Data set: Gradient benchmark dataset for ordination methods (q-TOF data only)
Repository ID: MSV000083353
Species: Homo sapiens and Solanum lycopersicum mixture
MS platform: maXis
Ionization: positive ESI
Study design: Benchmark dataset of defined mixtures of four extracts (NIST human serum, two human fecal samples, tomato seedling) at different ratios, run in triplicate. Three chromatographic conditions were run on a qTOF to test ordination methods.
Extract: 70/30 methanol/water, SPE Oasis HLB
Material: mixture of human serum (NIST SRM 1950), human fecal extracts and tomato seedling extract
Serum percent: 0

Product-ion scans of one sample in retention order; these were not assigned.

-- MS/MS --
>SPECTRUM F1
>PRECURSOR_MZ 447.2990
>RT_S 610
Ion m/z	Intensity
95.0813	0.06
107.0853	0.06
109.0955	0.06
133.0975	0.06
136.0374	0.06
149.0959	1.00
149.1312	0.05
150.0970	0.16
165.0909	0.32
189.1277	0.13
205.1218	0.06
223.0818	0.06
387.2935	0.07
444.3017	0.06

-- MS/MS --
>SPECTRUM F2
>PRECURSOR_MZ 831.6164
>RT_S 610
Ion m/z	Intensity
387.2862	0.03
407.3117	0.23
408.3176	0.05
443.2741	0.03
447.3065	1.00
448.3109	0.28
449.3136	0.05

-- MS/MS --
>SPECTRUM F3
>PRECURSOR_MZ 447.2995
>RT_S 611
Ion m/z	Intensity
95.0832	0.06
97.1001	0.05
109.0991	0.12
121.0989	0.11
123.1140	0.05
135.1139	0.06
137.1328	0.06
149.0949	1.00
150.1004	0.12
165.0909	0.18
189.1256	0.09
205.1220	0.05
387.2901	0.12
388.2876	0.06

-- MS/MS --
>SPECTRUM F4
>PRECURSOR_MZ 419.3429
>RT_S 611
Ion m/z	Intensity
136.0497	0.12
137.0581	1.00
138.0647	0.18
149.0958	0.04
150.0660	0.05
163.0742	0.16
177.0901	0.92
178.0940	0.10
191.1057	0.28
192.1108	0.04
255.2123	0.07
273.2191	0.05
400.3336	0.07
419.3444	0.05

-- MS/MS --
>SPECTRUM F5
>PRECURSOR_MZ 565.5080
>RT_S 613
Ion m/z	Intensity
95.0836	0.13
109.0991	0.14
111.1157	0.12
121.1001	0.29
135.1157	0.36
139.1105	0.15
149.1314	0.28
153.1266	0.12
163.1477	0.21
177.1622	0.13
191.1785	0.13
247.2414	0.61
265.2519	1.00
266.2551	0.20

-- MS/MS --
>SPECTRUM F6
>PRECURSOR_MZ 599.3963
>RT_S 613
Ion m/z	Intensity
95.0833	0.08
97.0638	0.12
113.0952	0.70
114.0983	0.07
119.0833	0.07
137.0956	0.05
155.1050	1.00
156.1106	0.08
171.1172	0.07
173.1283	0.07
317.2071	0.05
339.2195	0.17
558.0082	0.08
596.5650	0.06

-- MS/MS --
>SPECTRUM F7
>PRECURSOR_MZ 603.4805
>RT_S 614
Ion m/z	Intensity
157.1189	0.05
159.1190	0.03
171.1200	0.04
184.0714	0.07
195.1008	0.04
321.2057	0.11
321.2379	0.20
322.2123	0.04
339.2197	1.00
340.1829	0.05
340.2266	0.22
341.2419	0.03
357.2216	0.18
358.2333	0.03

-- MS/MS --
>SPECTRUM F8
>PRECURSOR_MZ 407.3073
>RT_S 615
Ion m/z	Intensity
93.0667	0.13
95.0844	0.16
107.0843	0.16
108.0442	0.11
109.0987	0.11
110.0574	0.11
133.1002	0.12
135.1146	0.12
136.0383	1.00
154.0515	0.17
339.2167	0.37
388.2861	0.10
405.2890	0.09
407.3044	0.22

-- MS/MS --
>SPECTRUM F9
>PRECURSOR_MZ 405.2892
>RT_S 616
Ion m/z	Intensity
85.0971	0.11
95.0351	0.21
95.0847	0.20
136.0391	1.00
137.0535	0.12
161.1294	0.19
301.1132	0.12
313.0413	0.13
321.2109	0.31
339.2203	0.68
357.2327	0.25
360.3290	0.21
388.2845	0.29
403.2817	0.14

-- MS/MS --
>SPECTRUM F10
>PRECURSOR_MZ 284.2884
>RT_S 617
Ion m/z	Intensity
91.0529	0.31
93.0667	0.59
95.0836	0.53
97.0628	0.42
97.0999	0.39
102.0906	0.40
107.0857	0.89
109.0997	0.66
111.0789	0.42
116.1046	0.44
121.1000	1.00
135.1152	0.64
139.1104	0.31
149.1314	0.50

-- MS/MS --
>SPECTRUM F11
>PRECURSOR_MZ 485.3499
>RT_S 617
Ion m/z	Intensity
123.0419	0.07
155.9902	0.05
183.0340	0.06
203.0657	0.12
207.0643	0.05
251.0946	0.05
253.0956	0.05
267.1597	0.05
313.1259	0.05
339.2235	0.07
467.3479	0.11
482.3600	0.27
482.4471	0.08
483.3446	1.00

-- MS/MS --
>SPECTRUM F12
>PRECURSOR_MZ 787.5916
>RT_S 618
Ion m/z	Intensity
184.0734	0.14
403.2819	0.04
405.2971	1.00
406.3015	0.23
407.3045	0.04

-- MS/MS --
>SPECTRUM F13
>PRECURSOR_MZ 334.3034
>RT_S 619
Ion m/z	Intensity
93.0681	0.04
95.0835	0.13
98.0588	0.09
105.0698	0.05
109.0633	0.05
109.0991	0.05
112.1110	0.04
126.0899	0.04
151.1105	0.06
166.1198	0.07
182.1534	0.07
261.2193	0.05
278.2497	0.09
334.3082	1.00

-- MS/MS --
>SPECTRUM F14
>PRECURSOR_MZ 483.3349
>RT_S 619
Ion m/z	Intensity
85.0234	0.08
107.0835	0.10
123.0422	0.11
123.0765	0.08
155.9727	0.07
181.0857	0.13
190.9645	0.08
203.0742	0.07
211.1447	0.08
227.1076	0.07
228.1930	0.09
228.2319	0.09
480.3116	0.10
481.3619	1.00

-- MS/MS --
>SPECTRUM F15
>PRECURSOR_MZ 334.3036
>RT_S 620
Ion m/z	Intensity
95.0837	1.00
98.0595	0.24
107.0844	0.21
109.0988	0.50
110.0583	0.37
121.0993	0.31
123.1158	0.22
135.1152	0.20
154.1229	0.44
166.1211	0.30
168.1376	0.19
182.1498	0.22
261.2209	0.19
278.2477	0.45

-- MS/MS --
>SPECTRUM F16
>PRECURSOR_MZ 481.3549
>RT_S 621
Ion m/z	Intensity
85.0268	0.63
94.9439	0.49
95.0836	0.50
102.0380	0.53
123.0415	0.73
145.0905	0.62
169.9345	0.49
193.0828	0.63
209.0774	1.00
225.2052	0.47
256.2670	0.62
299.1051	0.59
357.2118	0.49
479.3557	0.98

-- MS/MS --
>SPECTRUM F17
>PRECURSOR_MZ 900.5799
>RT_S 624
Ion m/z	Intensity
309.2581	0.38
310.2662	0.12
337.2531	0.12
339.2689	0.21
355.2611	0.60
356.2641	0.17
357.2790	0.28
492.3092	0.32
508.3051	1.00
509.3116	0.31
711.5466	0.15
864.5793	0.41
865.5875	0.31
866.5834	0.14

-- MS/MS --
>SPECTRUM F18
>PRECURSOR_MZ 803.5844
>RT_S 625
Ion m/z	Intensity
184.0716	0.04
285.2415	0.03
361.2728	0.04
405.2968	0.78
406.2996	0.19
407.3051	0.03
421.2918	1.00
422.2947	0.25
423.3037	0.04

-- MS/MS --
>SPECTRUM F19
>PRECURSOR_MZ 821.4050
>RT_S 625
Ion m/z	Intensity
123.0406	0.06
184.0690	0.07
305.2821	0.07
357.2792	0.11
377.2079	0.05
395.2933	0.11
405.2971	0.13
413.3029	0.10
421.2924	1.00
422.2951	0.13
423.2956	0.10
437.1949	0.68
438.1924	0.10
439.2212	0.06

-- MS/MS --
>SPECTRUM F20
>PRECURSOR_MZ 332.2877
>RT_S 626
Ion m/z	Intensity
93.0689	0.24
95.0863	0.28
98.0591	1.00
105.0664	0.34
114.0937	0.23
121.0991	0.36
124.1213	0.24
140.1087	0.38
152.1047	0.30
166.1179	0.31
178.1183	0.27
203.1037	0.33
216.8728	0.30
218.8801	0.30

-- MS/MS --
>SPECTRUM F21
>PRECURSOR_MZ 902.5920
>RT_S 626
Ion m/z	Intensity
215.1761	0.03
243.2121	0.03
321.2600	0.09
322.2570	0.04
339.2687	0.17
340.2671	0.04
355.2638	0.05
357.2751	0.08
405.2941	0.04
492.2330	0.04
492.3099	1.00
493.3145	0.34
494.3159	0.09
508.3050	0.04

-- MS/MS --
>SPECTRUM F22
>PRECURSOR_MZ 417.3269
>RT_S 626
Ion m/z	Intensity
133.0992	0.08
135.1142	0.06
145.1038	0.09
147.1143	0.17
159.1161	0.12
161.1311	0.29
162.1347	0.06
173.1313	0.14
199.1464	0.06
213.1622	0.06
255.2105	1.00
256.2127	0.21
273.2205	0.63
274.2192	0.09

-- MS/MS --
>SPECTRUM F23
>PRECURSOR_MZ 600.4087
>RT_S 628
Ion m/z	Intensity
151.0723	0.15
163.1099	0.15
165.0901	0.62
181.1220	0.30
193.1203	0.15
197.1310	0.15
203.1450	0.35
221.1539	1.00
247.1643	0.21
339.2165	0.15
340.2387	0.43
352.2370	0.16
365.2459	0.17
440.2933	0.16

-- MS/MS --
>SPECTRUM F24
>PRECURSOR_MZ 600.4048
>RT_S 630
Ion m/z	Intensity
145.0998	0.13
147.0785	0.11
157.1000	0.11
159.1159	0.10
165.0895	0.53
181.1226	0.12
203.1423	0.28
207.1372	0.10
221.1529	1.00
222.1560	0.13
247.1675	0.16
287.1995	0.13
299.2003	0.11
340.2362	0.15

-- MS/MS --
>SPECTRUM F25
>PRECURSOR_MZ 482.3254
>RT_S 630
Ion m/z	Intensity
186.0636	0.53
187.0753	0.32
191.0368	0.10
209.8822	0.10
227.1051	0.39
228.1092	0.13
237.1037	0.13
248.1077	0.11
283.2708	0.10
295.1446	0.13
319.2610	1.00
320.2596	0.32

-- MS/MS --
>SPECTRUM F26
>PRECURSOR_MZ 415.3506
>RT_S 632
Ion m/z	Intensity
105.0710	0.03
123.0805	0.07
147.1167	0.04
151.0748	1.00
152.0764	0.07
159.1186	0.03
161.1327	0.22
165.0896	0.03
177.0883	0.13
191.1062	0.29
192.1104	0.04
205.1219	0.10
255.2112	0.13
273.2205	0.14

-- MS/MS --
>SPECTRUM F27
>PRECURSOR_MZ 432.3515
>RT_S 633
Ion m/z	Intensity
122.0728	0.03
123.0776	0.03
150.0665	0.24
151.0744	1.00
152.0800	0.13
164.0816	0.03
175.0738	0.04
177.0937	0.03
189.0869	0.04
191.1057	0.30
205.1186	0.02
414.3490	0.52
415.3520	0.12
416.3610	0.02

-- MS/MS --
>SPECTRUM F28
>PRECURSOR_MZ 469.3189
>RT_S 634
Ion m/z	Intensity
121.1019	0.04
132.0826	0.05
144.0808	0.04
146.0576	0.04
159.0909	0.10
175.1125	0.04
187.0354	1.00
188.0423	0.16
188.0695	0.36
189.0748	0.07
199.0293	0.04
209.0831	0.05
267.1120	0.04
467.3503	0.06

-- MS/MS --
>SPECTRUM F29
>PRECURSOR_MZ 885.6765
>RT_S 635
Ion m/z	Intensity
305.2796	0.02
454.3407	1.00
455.3449	0.32
456.3477	0.04

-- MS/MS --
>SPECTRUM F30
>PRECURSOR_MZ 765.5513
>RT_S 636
Ion m/z	Intensity
215.1794	0.06
245.1533	0.07
309.2565	0.20
310.2597	0.06
337.2511	0.18
339.2688	0.06
355.2622	0.73
356.2657	0.21
357.2776	1.00
358.2820	0.17
373.2730	0.16
374.2756	0.05
729.5435	0.16
730.5467	0.09
